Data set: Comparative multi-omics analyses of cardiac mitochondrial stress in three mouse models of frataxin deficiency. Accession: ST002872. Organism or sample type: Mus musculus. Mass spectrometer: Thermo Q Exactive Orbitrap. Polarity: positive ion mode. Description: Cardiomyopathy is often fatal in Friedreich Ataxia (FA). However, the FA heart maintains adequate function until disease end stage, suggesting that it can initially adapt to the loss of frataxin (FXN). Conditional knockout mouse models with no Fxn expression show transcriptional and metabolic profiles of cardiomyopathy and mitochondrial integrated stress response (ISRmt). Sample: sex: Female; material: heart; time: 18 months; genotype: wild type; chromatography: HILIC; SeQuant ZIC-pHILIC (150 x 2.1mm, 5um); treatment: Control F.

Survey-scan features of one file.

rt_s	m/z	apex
564	279.001	6.0e4
564	404.148	5.1e4
564	163.087	4.6e4
564	200.201	3.7e4
565	174.113	2.2e5
565	134.118	1.4e5
565	150.112	1.0e5
565	266.123	1.0e5
565	112.087	6.1e4
565	111.092	5.2e4
565	322.161	5.1e4
565	227.069	5.1e4
565	297.007	4.4e4
567	258.110	3.9e5
567	127.050	3.1e5
567	117.066	1.6e5
567	231.098	8.5e4
567	422.159	8.3e4
567	170.048	7.0e4
567	281.054	6.2e4
567	280.092	6.0e4
567	310.222	5.1e4
567	179.128	4.9e4
567	146.019	4.8e4
567	107.967	4.6e4
567	125.090	3.8e4
567	199.108	3.7e4
567	296.207	3.7e4
568	222.005	3.7e5
568	306.116	3.1e5
568	203.139	1.3e5
568	146.980	8.3e4
568	122.547	6.5e4
568	207.159	5.7e4
568	133.105	5.1e4
568	165.102	4.5e4
568	207.081	4.2e4
568	281.029	3.5e4
569	385.129	2.2e5
569	152.082	7.6e4
